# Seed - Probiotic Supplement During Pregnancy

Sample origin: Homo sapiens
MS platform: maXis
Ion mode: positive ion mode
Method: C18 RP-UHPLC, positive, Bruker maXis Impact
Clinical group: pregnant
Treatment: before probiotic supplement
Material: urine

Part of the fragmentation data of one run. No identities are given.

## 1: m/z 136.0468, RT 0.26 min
strong (>30%): 92.048 93.054 94.064
medium (5-30%): 65.036 78.034 79.040 80.045 95.063 110.058 119.034

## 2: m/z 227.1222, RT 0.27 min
strong (>30%): 114.065
medium (5-30%): 142.084
weak (<5%): 70.064 86.070 115.068

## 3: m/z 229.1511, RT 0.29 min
strong (>30%): 114.064 142.085 229.151
medium (5-30%): 70.064 114.090 115.067 118.084 124.076 132.065 144.100
weak (<5%): 86.068 169.034

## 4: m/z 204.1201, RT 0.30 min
strong (>30%): 85.028
medium (5-30%): 72.079 86.030 100.075 144.101 158.125 204.119
weak (<5%): 70.064 98.057 98.102 116.070 126.086 145.048

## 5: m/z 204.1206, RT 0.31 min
strong (>30%): 85.027
medium (5-30%): 100.074 144.100
weak (<5%): 84.079 98.059 129.076 145.049

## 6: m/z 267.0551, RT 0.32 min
strong (>30%): 110.070 137.044
medium (5-30%): 111.075 119.051 121.035 122.069 123.043 126.029 136.073 138.047 140.070 156.074 164.080 165.052 169.035 182.065 191.078
weak (<5%): 84.080 114.052 130.050 150.060 163.087

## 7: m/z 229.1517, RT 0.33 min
strong (>30%): 142.085 229.152
medium (5-30%): 70.064 96.079 114.053 124.075 143.088
weak (<5%): 114.090 116.069

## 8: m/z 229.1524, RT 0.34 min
strong (>30%): 142.085 229.152
medium (5-30%): 70.064 96.080 114.054 114.090 143.089
weak (<5%): 116.069 124.076

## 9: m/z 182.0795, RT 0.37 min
strong (>30%): 148.038
medium (5-30%): 91.054 120.043 136.074 138.055 149.042 166.048 167.043
weak (<5%): 110.059 165.039

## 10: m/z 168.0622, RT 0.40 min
strong (>30%): 124.050
medium (5-30%): 85.059 96.054 125.050 148.038 149.044 150.029
weak (<5%): 94.065 107.059 109.050 132.044 135.027 166.049

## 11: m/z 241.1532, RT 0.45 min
strong (>30%): 241.153
medium (5-30%): 84.080 144.100 196.097
weak (<5%): 108.081 114.054 126.055 128.105 134.092 136.049 138.052 139.023 150.053 152.071 168.101

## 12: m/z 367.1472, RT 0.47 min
strong (>30%): 144.080 156.080 160.075 168.080 170.060 182.059 184.075 188.070 202.086 212.069 230.080
medium (5-30%): 130.065 146.059 157.084 158.097 183.065 185.080 228.065 229.096 231.085 258.110 332.110

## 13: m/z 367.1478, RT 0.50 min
strong (>30%): 144.080 156.081 160.075 168.081 170.060 182.059 184.075 188.070 202.085 230.081
medium (5-30%): 130.066 132.081 146.060 158.096 172.075 183.066 212.070 228.065 229.096 231.083 258.111 332.110

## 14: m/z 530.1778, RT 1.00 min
strong (>30%): 188.072
medium (5-30%): 146.062 163.041 189.075 205.099
weak (<5%): 370.049

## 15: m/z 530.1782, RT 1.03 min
strong (>30%): 188.072
medium (5-30%): 146.062 159.094 189.076 205.098
weak (<5%): 144.084

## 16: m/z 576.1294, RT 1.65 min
strong (>30%): 174.024 192.035 218.014 236.025 254.035 327.103 397.072 415.082
medium (5-30%): 105.034 210.046 219.017 228.055 237.029 272.046 309.092 328.107 345.113 353.083 358.062 371.093 398.075 416.085

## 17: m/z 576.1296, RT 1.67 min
strong (>30%): 174.024 192.035 218.015 236.025 254.035 327.104 397.072 415.082
medium (5-30%): 105.035 210.046 219.017 228.057 237.028 255.039 272.047 309.093 328.107 345.115 353.082 371.093 398.075 416.085

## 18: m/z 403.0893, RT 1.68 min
strong (>30%): 224.031
medium (5-30%): 105.035 225.034 295.103 339.094
weak (<5%): 134.060 198.053 282.071 300.084 383.080

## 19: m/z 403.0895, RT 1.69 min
strong (>30%): 105.034 224.031
medium (5-30%): 225.036 295.106
weak (<5%): 134.062 223.144 282.074 300.084 339.093 344.073 383.085

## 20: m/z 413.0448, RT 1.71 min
strong (>30%): 105.035 118.066 268.043 325.065
medium (5-30%): 130.065 174.023 182.975 191.975 192.037 208.008 209.988 210.045 218.015 236.027 237.079 254.033 286.052 300.031 323.063 326.068 343.075 357.056

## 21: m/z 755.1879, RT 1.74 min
strong (>30%): 397.072 415.083
medium (5-30%): 202.050 218.015 236.027 254.035 309.092 327.104 353.083 371.095 398.076 416.086
weak (<5%): 345.112 399.081 417.084

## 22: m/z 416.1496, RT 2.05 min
strong (>30%): 130.051 259.078 277.087
medium (5-30%): 84.045 91.055 97.992 124.009 129.068 136.077 142.019 147.078 174.024 185.025 188.041 192.035 203.036 206.052 218.052 242.051 260.080 278.090 405.145

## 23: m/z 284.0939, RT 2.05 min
strong (>30%): 91.055 259.078
medium (5-30%): 84.045 97.992 116.003 123.054 124.008 130.051 142.020 151.050 152.032 169.060 185.025 188.039 200.042 203.035 218.051 221.047 242.052 260.079 270.075 277.087

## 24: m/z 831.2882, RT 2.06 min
strong (>30%): 259.078 277.089 567.178 568.180
medium (5-30%): 260.081 309.084 344.131 345.130 462.174 479.198 480.201 523.188 524.189 569.183
weak (<5%): 278.092 377.119 395.129 435.123 461.186

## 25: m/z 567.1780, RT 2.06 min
strong (>30%): 259.078 277.089
medium (5-30%): 130.052 260.078 265.121 278.092 287.103 303.076 312.071 344.129 345.128 479.198 523.188 567.177
weak (<5%): 124.008 188.039 192.035 242.049 248.062 261.080 295.100 321.081

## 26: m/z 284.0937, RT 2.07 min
strong (>30%): 91.055 259.078
medium (5-30%): 97.992 116.002 123.055 124.008 130.051 142.019 151.050 152.032 160.031 169.061 185.026 188.041 200.040 203.036 206.049 218.053 236.066 242.081 270.073 277.089

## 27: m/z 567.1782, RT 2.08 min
strong (>30%): 259.077 277.089
medium (5-30%): 124.010 130.052 142.019 188.041 242.049 260.077 278.093 287.100 295.096 303.073 309.091 344.130 345.114 479.201 567.178
weak (<5%): 218.052 279.092 293.083 304.070 312.065

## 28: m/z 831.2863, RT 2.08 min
strong (>30%): 259.078 277.088 567.176
medium (5-30%): 260.081 287.105 309.083 321.078 344.131 345.131 391.101 435.123 462.174 479.198 523.188 568.180
weak (<5%): 265.123 278.093 339.086 377.119 480.200 524.189 569.184

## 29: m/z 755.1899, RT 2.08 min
strong (>30%): 259.078 277.088 287.103 344.129 491.079 567.177 568.178
medium (5-30%): 260.081 278.092 303.067 321.078 339.089 345.132 377.121 462.172 479.201 480.198 492.085 509.091 523.185
weak (<5%): 395.127 569.182

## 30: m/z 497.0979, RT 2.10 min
strong (>30%): 287.101
medium (5-30%): 169.059 265.095 270.075 288.104 309.083
weak (<5%): 123.053 153.034 232.988 242.080

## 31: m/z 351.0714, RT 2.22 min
strong (>30%): 151.040 163.009 181.021
medium (5-30%): 147.986 163.043 164.011 199.030 226.969 244.981 262.990
weak (<5%): 165.020 165.994 175.042 182.022

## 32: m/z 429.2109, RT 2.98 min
strong (>30%): 253.179 255.067
medium (5-30%): 137.059 199.022 251.163 256.070 429.212
weak (<5%): 199.076 217.035 235.170 254.182

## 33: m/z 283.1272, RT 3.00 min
strong (>30%): 109.066 117.059 130.050 143.075 223.972 225.968
medium (5-30%): 84.045 110.071 111.081 118.061 131.074 137.063 141.056 145.054 154.087 158.084 159.066 169.058 220.983 224.977 265.981 267.981

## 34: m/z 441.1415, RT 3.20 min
strong (>30%): 137.061
medium (5-30%): 91.058 129.056 138.066 149.096 151.077 196.096 246.111 265.142 267.163 321.065
weak (<5%): 121.066

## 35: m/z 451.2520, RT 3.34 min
strong (>30%): 451.254
medium (5-30%): 273.077 287.126 288.134 449.174
weak (<5%): 107.049 123.045 140.066 153.021 179.036 253.015 274.116 275.130 276.122 448.337 449.277

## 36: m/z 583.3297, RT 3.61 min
strong (>30%): 583.330
medium (5-30%): 257.188 349.097 359.154 367.103 423.171
weak (<5%): 197.081 385.115 404.211 405.157 413.192 467.120 473.183

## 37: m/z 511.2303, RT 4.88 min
strong (>30%): 511.229
medium (5-30%): 128.954 135.006 161.133 202.992 255.212 299.238 323.272 335.219 339.276

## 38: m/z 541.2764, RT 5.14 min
strong (>30%): 541.276
medium (5-30%): 162.115 202.995

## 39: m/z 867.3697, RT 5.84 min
strong (>30%): 453.169
medium (5-30%): 454.173 455.168

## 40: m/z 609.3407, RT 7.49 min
strong (>30%): 607.323 609.340

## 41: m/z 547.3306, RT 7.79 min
strong (>30%): 319.112 375.174 431.237
medium (5-30%): 263.049 376.177 377.177 432.241 487.295 509.282 510.289
weak (<5%): 320.114 453.224

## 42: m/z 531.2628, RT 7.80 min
strong (>30%): 531.263
medium (5-30%): 319.110 375.173 431.235
weak (<5%): 376.176

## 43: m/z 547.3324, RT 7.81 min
strong (>30%): 319.111 375.173
medium (5-30%): 263.049 320.115 376.176 431.239 432.242 487.297 509.282 510.287
weak (<5%): 128.954

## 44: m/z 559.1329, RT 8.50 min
strong (>30%): 559.131
weak (<5%): 559.414

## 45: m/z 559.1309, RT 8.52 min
strong (>30%): 559.130
weak (<5%): 226.955

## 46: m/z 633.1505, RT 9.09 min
strong (>30%): 633.149
weak (<5%): 73.050 223.070 224.069 225.066 269.004 285.009 355.070 356.076 357.065 358.068 361.025

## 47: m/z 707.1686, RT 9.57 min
strong (>30%): 707.168
weak (<5%): 707.013

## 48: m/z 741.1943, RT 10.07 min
strong (>30%): 147.067 149.046 221.086 281.053 299.064 341.018 355.069 359.030 415.037
medium (5-30%): 73.047 167.056 222.084 225.046 239.096 282.051 300.065 326.972 344.979 357.069 360.028 416.037 429.094

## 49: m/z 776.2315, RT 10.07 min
strong (>30%): 285.012 355.071 356.074 429.092
medium (5-30%): 73.047 167.058 190.906 207.033 223.065 224.070 267.000 281.055 286.013 299.066 341.018 357.069 359.032 360.032 371.101 372.106 430.095 445.115

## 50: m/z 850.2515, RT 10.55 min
strong (>30%): 355.072 356.071
medium (5-30%): 223.065 225.045 267.002 281.053 282.055 285.010 297.085 299.067 300.060 341.019 357.069 359.030 360.029 361.031 371.099 372.099 415.039 429.088 430.087 445.120

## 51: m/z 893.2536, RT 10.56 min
strong (>30%): 355.071
medium (5-30%): 149.046 150.044 221.089 223.066 225.043 281.054 282.056 285.011 299.064 300.062 341.018 356.072 357.070 359.030 361.028 371.103 372.106 373.090 415.042 429.093 503.108

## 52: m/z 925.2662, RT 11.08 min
strong (>30%): 355.070 356.073 371.103
medium (5-30%): 73.048 149.047 223.064 225.046 281.052 282.057 285.012 297.079 299.066 343.016 357.071 359.026 360.030 372.101 373.102 429.092 430.091 431.088 445.124

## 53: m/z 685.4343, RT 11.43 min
strong (>30%): 685.435
weak (<5%): 117.961

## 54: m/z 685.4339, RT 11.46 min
strong (>30%): 685.434
